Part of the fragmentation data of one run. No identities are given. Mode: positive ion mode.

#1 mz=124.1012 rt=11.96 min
Product m/z	Relative intensity
83.0609	8
122.0966	100

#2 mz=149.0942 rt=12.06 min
Product m/z	Relative intensity
67.0298	100
68.0332	4
68.0502	2
107.0607	6
108.0686	19
109.0774	2
149.0944	4

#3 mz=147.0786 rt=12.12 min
Product m/z	Relative intensity
66.0346	3
67.0298	100
68.0502	3
105.0450	5
107.0607	6
108.0685	38
147.0789	9

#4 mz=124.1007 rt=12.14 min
Product m/z	Relative intensity
82.0531	100
83.0564	6
83.0610	14
84.0562	4

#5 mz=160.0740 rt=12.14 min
Product m/z	Relative intensity
66.0346	4
68.0502	35
79.0297	56
93.0452	34
95.0610	2
96.0448	3
119.0601	3
120.0558	100
121.0644	13
133.0636	2
134.0712	4
138.0661	6
160.0750	3

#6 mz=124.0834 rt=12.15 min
Product m/z	Relative intensity
82.0532	100
83.0564	7
83.0610	15
84.0563	3
124.0871	86

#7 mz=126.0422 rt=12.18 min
Product m/z	Relative intensity
82.0531	6
83.0569	10
83.0617	34
84.0562	58
85.0604	4
124.0871	100

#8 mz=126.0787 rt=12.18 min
Product m/z	Relative intensity
82.0531	6
83.0564	10
83.0610	33
84.0562	68
85.0595	3
124.0870	100

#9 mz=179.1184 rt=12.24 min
Product m/z	Relative intensity
68.0503	4
69.0456	2
95.0609	22
110.0717	3
120.0559	4
137.0822	100
138.0863	7
161.0823	4

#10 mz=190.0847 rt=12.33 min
Product m/z	Relative intensity
67.0299	43
80.0384	6
81.0222	3
81.0457	4
96.0697	4
97.9153	3
108.0568	5
120.0567	6
121.0651	25
123.0561	5
141.0672	6
148.0645	3
148.0762	8
148.0880	7
149.0822	100
150.0871	3
166.0442	3
173.0842	6

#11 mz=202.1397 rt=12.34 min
Product m/z	Relative intensity
68.0503	3
93.0453	5
119.0607	2
120.0559	10
121.0643	3
161.0821	100
162.0860	10
179.0926	9

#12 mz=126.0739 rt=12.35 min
Product m/z	Relative intensity
69.9931	2
82.0532	6
83.0565	12
83.0610	28
84.0562	100
85.0595	4
124.0871	40

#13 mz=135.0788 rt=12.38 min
Product m/z	Relative intensity
52.0191	2
54.0347	4
67.0424	4
68.0377	3
68.0503	5
82.0531	2
83.0246	3
84.0324	10
93.0452	100
94.0531	82
95.0562	4
95.0611	20
96.0561	3
107.0607	2
108.0685	3
110.0714	2
120.0557	3
135.0793	73

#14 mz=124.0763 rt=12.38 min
Product m/z	Relative intensity
82.0532	100
83.0565	5
83.0611	7
84.0563	10

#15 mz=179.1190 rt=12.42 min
Product m/z	Relative intensity
68.0502	5
95.0609	25
110.0715	3
120.0558	4
137.0822	100
138.0862	8
161.0824	6

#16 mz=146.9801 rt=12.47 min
Product m/z	Relative intensity
66.0221	3
66.0346	3
67.0298	100
105.0451	20
106.0410	3
107.0608	6

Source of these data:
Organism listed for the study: Law enforcement seizures, Powder
Material: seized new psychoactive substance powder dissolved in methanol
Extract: methanol
Study: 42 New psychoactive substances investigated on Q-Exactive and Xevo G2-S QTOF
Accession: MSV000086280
